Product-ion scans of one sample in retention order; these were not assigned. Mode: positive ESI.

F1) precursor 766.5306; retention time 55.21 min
| m/z | rel. int. |
|---|---|
| 163.9436 | 4 |
| 184.0779 | 16 |
| 482.0042 | 4 |
| 625.6856 | 49 |
| 643.6927 | 7 |
| 668.8412 | 10 |
| 707.6469 | 6 |
| 723.5970 | 100 |
| 748.5249 | 4 |
| 763.7643 | 7 |

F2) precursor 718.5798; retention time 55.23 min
| m/z | rel. int. |
|---|---|
| 183.9939 | 100 |
| 185.0645 | 8 |
| 578.8207 | 7 |

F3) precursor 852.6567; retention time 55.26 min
| m/z | rel. int. |
|---|---|
| 104.1307 | 6 |
| 140.9013 | 5 |
| 184.0730 | 100 |
| 214.1064 | 5 |
| 223.7766 | 5 |
| 229.1424 | 9 |
| 271.8870 | 5 |
| 283.2630 | 22 |
| 311.2940 | 17 |
| 412.7268 | 5 |
| 666.3253 | 5 |
| 668.4546 | 5 |
| 668.5468 | 5 |
| 669.4597 | 7 |
| 755.6060 | 5 |
| 799.3483 | 6 |

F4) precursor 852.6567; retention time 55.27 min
| m/z | rel. int. |
|---|---|
| 248.1793 | 6 |
| 253.7305 | 6 |
| 389.1354 | 9 |
| 496.3869 | 25 |
| 505.2532 | 8 |
| 506.5158 | 36 |
| 511.2356 | 53 |
| 512.2104 | 12 |
| 531.9250 | 15 |
| 565.3214 | 4 |
| 566.4185 | 18 |
| 568.3456 | 19 |
| 588.2052 | 9 |
| 603.5634 | 17 |
| 627.5286 | 9 |
| 657.7256 | 8 |
| 667.5807 | 47 |
| 670.7662 | 13 |
| 685.7705 | 5 |
| 748.0671 | 6 |
| 754.7545 | 7 |
| 793.4531 | 100 |
| 796.4423 | 30 |
| 819.5197 | 14 |
| 834.8412 | 14 |

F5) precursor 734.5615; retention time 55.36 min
| m/z | rel. int. |
|---|---|
| 184.0078 | 100 |
| 186.1329 | 15 |
| 187.0802 | 6 |
| 267.3144 | 13 |
| 294.2867 | 17 |
| 610.6916 | 10 |

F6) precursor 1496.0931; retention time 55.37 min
| m/z | rel. int. |
|---|---|
| 364.2816 | 20 |
| 390.3378 | 15 |
| 603.6093 | 46 |
| 604.5986 | 14 |
| 627.5983 | 76 |
| 628.6306 | 100 |
| 629.6343 | 16 |
| 726.6243 | 24 |
| 727.6268 | 42 |
| 728.6324 | 17 |
| 732.6017 | 19 |
| 733.6217 | 42 |
| 734.7484 | 89 |
| 735.7109 | 62 |
| 736.6792 | 18 |
| 744.7684 | 18 |
| 748.8625 | 20 |
| 749.8318 | 28 |
| 750.6989 | 15 |
| 752.6102 | 27 |
| 760.7051 | 52 |
| 761.5869 | 93 |
| 762.7504 | 39 |
| 768.6667 | 43 |
| 769.6733 | 97 |
| 770.6665 | 41 |
| 775.7395 | 20 |
| 776.8037 | 14 |

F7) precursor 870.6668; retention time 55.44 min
| m/z | rel. int. |
|---|---|
| 184.0982 | 100 |
| 222.2760 | 25 |
| 277.2799 | 46 |
| 359.1033 | 15 |
| 402.2375 | 29 |
| 561.6988 | 49 |
| 591.5066 | 35 |
| 740.5701 | 35 |
| 742.5419 | 68 |
| 762.0442 | 10 |
| 787.8867 | 11 |
| 811.6473 | 52 |
| 827.3508 | 22 |

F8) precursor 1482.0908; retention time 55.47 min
| m/z | rel. int. |
|---|---|
| 490.3539 | 8 |
| 612.6555 | 27 |
| 630.7551 | 33 |
| 689.8563 | 8 |
| 714.6045 | 8 |
| 721.8707 | 17 |
| 732.6118 | 5 |
| 733.7456 | 17 |
| 763.7117 | 8 |
| 802.7250 | 4 |
| 828.9546 | 5 |
| 956.0192 | 13 |
| 1117.8109 | 36 |
| 1121.2506 | 8 |
| 1158.8282 | 5 |
| 1278.7281 | 26 |
| 1280.0857 | 48 |
| 1320.2076 | 18 |
| 1321.0057 | 100 |
| 1450.1066 | 21 |
| 1477.3319 | 10 |

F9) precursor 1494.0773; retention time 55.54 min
| m/z | rel. int. |
|---|---|
| 706.6733 | 12 |
| 707.6503 | 13 |
| 708.6305 | 10 |
| 719.7158 | 7 |
| 720.7391 | 6 |
| 732.6744 | 29 |
| 733.6655 | 43 |
| 734.6436 | 87 |
| 735.7625 | 23 |
| 747.6516 | 7 |
| 748.7120 | 13 |
| 760.6542 | 100 |
| 761.6354 | 59 |
| 762.5975 | 25 |
| 763.6537 | 6 |
| 769.5344 | 5 |
| 774.7493 | 13 |
| 775.7472 | 7 |
| 776.7020 | 7 |
| 786.7473 | 7 |
| 787.6996 | 17 |
| 788.7567 | 8 |
| 917.7554 | 7 |
| 943.6793 | 5 |
| 944.7982 | 5 |
| 945.8060 | 5 |
| 1435.1487 | 7 |
| 1436.0663 | 7 |

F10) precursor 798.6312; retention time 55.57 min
| m/z | rel. int. |
|---|---|
| 184.0718 | 100 |
| 185.1622 | 14 |
| 186.0835 | 13 |
| 509.3763 | 9 |
| 657.5173 | 9 |
| 675.7986 | 7 |
| 738.9827 | 13 |
| 739.6880 | 32 |
| 755.7566 | 39 |
| 770.8856 | 6 |

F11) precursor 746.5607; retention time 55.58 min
| m/z | rel. int. |
|---|---|
| 184.0733 | 100 |
| 185.0769 | 12 |
| 605.5413 | 17 |

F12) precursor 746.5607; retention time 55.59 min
| m/z | rel. int. |
|---|---|
| 184.0396 | 36 |
| 185.0386 | 5 |
| 603.6397 | 12 |
| 604.6156 | 42 |
| 605.5721 | 100 |

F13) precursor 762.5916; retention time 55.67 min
| m/z | rel. int. |
|---|---|
| 184.0545 | 100 |
| 185.0352 | 19 |
| 186.0408 | 13 |
| 497.9954 | 5 |

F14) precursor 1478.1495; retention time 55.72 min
| m/z | rel. int. |
|---|---|
| 692.6783 | 7 |
| 718.6274 | 92 |
| 719.6682 | 33 |
| 732.6614 | 12 |
| 733.6741 | 5 |
| 759.6976 | 8 |
| 760.6400 | 100 |
| 761.6494 | 34 |
| 774.6613 | 16 |
| 775.6711 | 4 |
| 786.7206 | 6 |
| 901.7133 | 7 |
| 943.6990 | 9 |
| 1419.1917 | 5 |
| 1420.2328 | 6 |

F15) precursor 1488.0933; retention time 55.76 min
| m/z | rel. int. |
|---|---|
| 603.5806 | 15 |
| 718.5995 | 41 |
| 719.7155 | 5 |
| 732.5854 | 8 |
| 744.5903 | 40 |
| 758.7064 | 5 |
| 769.5952 | 4 |
| 770.6399 | 100 |
| 784.7697 | 8 |
| 901.6641 | 5 |
| 953.8240 | 5 |
| 1429.1653 | 4 |

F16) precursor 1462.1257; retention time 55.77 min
| m/z | rel. int. |
|---|---|
| 718.6352 | 90 |
| 732.6429 | 11 |
| 744.6211 | 100 |
| 758.6036 | 13 |
| 901.6611 | 6 |
| 927.7227 | 7 |
| 1403.2135 | 7 |

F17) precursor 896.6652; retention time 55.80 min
| m/z | rel. int. |
|---|---|
| 184.1055 | 20 |
| 282.2966 | 7 |
| 304.9980 | 10 |
| 308.1297 | 6 |
| 464.4207 | 14 |
| 490.3849 | 19 |
| 492.5019 | 10 |
| 503.3639 | 6 |
| 504.4400 | 14 |
| 505.5234 | 15 |
| 542.2656 | 8 |
| 591.5563 | 10 |
| 592.4075 | 10 |
| 600.2538 | 15 |
| 614.1803 | 6 |
| 626.1445 | 10 |
| 628.2539 | 7 |
| 632.4346 | 7 |
| 640.3409 | 9 |
| 707.8486 | 8 |
| 755.0288 | 11 |
| 766.7885 | 9 |
| 814.5155 | 7 |
| 836.5865 | 100 |
| 837.6355 | 15 |
| 868.4965 | 18 |
| 877.9547 | 8 |
| 879.5457 | 9 |

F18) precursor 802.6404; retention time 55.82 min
| m/z | rel. int. |
|---|---|
| 183.9935 | 100 |
| 185.1417 | 9 |
| 186.0726 | 14 |
| 310.2811 | 6 |
| 390.4475 | 9 |
| 413.4008 | 13 |
| 426.3295 | 10 |
| 463.2888 | 6 |
| 518.5130 | 5 |
| 548.5248 | 9 |
| 563.1144 | 29 |
| 564.5562 | 11 |
| 606.1867 | 9 |
| 617.9782 | 6 |
| 679.5431 | 4 |
| 704.5602 | 4 |
| 743.7300 | 6 |
| 770.5233 | 7 |

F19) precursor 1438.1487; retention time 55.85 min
| m/z | rel. int. |
|---|---|
| 718.6122 | 100 |
| 719.6212 | 94 |
| 720.6110 | 55 |
| 732.6273 | 16 |
| 733.6104 | 13 |
| 734.6245 | 9 |
| 901.6646 | 9 |
| 902.6460 | 8 |
| 1378.1523 | 4 |

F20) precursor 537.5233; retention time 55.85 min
| m/z | rel. int. |
|---|---|
| 281.2950 | 21 |
| 282.2787 | 100 |
| 299.3053 | 25 |

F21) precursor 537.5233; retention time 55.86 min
| m/z | rel. int. |
|---|---|
| 127.1460 | 17 |
| 141.1128 | 18 |
| 169.0364 | 16 |
| 257.3228 | 13 |
| 263.2564 | 29 |
| 281.3169 | 100 |
| 282.2811 | 6 |
| 297.3416 | 27 |
| 299.3519 | 13 |

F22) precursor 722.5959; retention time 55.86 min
| m/z | rel. int. |
|---|---|
| 184.0731 | 100 |
| 185.0767 | 27 |
| 186.0774 | 13 |

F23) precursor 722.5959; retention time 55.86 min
| m/z | rel. int. |
|---|---|
| 184.0628 | 100 |
| 185.0294 | 19 |
| 185.9767 | 26 |
| 598.5543 | 6 |

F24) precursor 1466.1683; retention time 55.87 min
| m/z | rel. int. |
|---|---|
| 718.6115 | 23 |
| 719.6299 | 23 |
| 720.6183 | 84 |
| 721.6211 | 100 |
| 722.5983 | 36 |
| 734.6339 | 13 |
| 735.6754 | 12 |
| 736.6611 | 5 |
| 744.6633 | 45 |
| 745.6244 | 83 |
| 746.6370 | 57 |
| 747.6622 | 19 |
| 748.6149 | 22 |
| 758.7277 | 6 |
| 759.6296 | 16 |
| 760.6993 | 12 |
| 762.7922 | 4 |
| 903.8092 | 6 |
| 904.6384 | 6 |
| 927.7664 | 5 |
| 928.7216 | 10 |
| 929.6403 | 5 |
| 1406.0660 | 7 |
| 1407.1643 | 9 |

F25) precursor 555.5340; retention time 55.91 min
| m/z | rel. int. |
|---|---|
| 313.2902 | 13 |
| 496.4331 | 8 |
| 537.6519 | 100 |

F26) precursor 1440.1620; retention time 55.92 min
| m/z | rel. int. |
|---|---|
| 718.6652 | 25 |
| 719.5900 | 17 |
| 720.6205 | 100 |
| 721.6025 | 58 |
| 722.6122 | 16 |
| 733.7028 | 5 |
| 734.6628 | 27 |
| 735.6262 | 4 |
| 902.7894 | 4 |
| 903.6984 | 14 |
| 1381.1499 | 8 |

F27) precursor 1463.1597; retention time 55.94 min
| m/z | rel. int. |
|---|---|
| 718.5906 | 35 |
| 719.6038 | 39 |
| 720.6150 | 100 |
| 732.6001 | 7 |
| 733.6344 | 7 |
| 734.6877 | 11 |
| 744.5969 | 93 |
| 745.5865 | 46 |
| 746.5980 | 13 |
| 758.6205 | 18 |
| 759.6082 | 8 |
| 903.7284 | 5 |
| 927.6576 | 9 |
| 928.7550 | 5 |
| 1405.1534 | 6 |

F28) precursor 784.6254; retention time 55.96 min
| m/z | rel. int. |
|---|---|
| 184.1886 | 100 |
| 185.1473 | 5 |
| 320.6855 | 5 |
| 371.8490 | 5 |
| 383.6831 | 20 |
| 506.5320 | 14 |
| 507.5685 | 11 |
| 667.5326 | 8 |
| 725.6001 | 35 |
| 754.6454 | 27 |
| 766.7399 | 16 |

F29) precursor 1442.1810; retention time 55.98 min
| m/z | rel. int. |
|---|---|
| 720.6378 | 69 |
| 721.6121 | 100 |
| 722.6294 | 52 |
| 734.5425 | 9 |
| 735.6227 | 15 |
| 736.6042 | 9 |
| 903.7965 | 6 |
| 904.7953 | 8 |
| 905.6538 | 7 |
| 1383.1768 | 6 |

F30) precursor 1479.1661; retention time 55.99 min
| m/z | rel. int. |
|---|---|
| 718.6381 | 4 |
| 719.6134 | 8 |
| 720.6187 | 100 |
| 721.6061 | 41 |
| 722.5438 | 5 |
| 734.6744 | 13 |
| 735.6609 | 7 |
| 759.7185 | 7 |
| 760.6314 | 68 |
| 761.6063 | 29 |
| 762.5953 | 6 |
| 774.6637 | 14 |
| 775.6472 | 4 |
| 903.8004 | 4 |
| 943.6636 | 9 |
| 944.7279 | 4 |
| 1421.1263 | 6 |

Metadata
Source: Homo sapiens
Mass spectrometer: LTQ Orbitrap Velos
Preparation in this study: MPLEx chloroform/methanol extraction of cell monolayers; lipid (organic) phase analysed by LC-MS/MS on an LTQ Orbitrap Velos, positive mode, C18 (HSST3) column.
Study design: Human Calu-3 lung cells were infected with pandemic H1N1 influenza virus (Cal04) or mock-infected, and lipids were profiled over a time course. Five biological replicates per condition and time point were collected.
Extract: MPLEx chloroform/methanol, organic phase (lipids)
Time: 12 h
Strain: Calu-3
Treatment: pandemic H1N1 influenza virus (Cal04)
Material: cultured lung cells, lipid extract
Method: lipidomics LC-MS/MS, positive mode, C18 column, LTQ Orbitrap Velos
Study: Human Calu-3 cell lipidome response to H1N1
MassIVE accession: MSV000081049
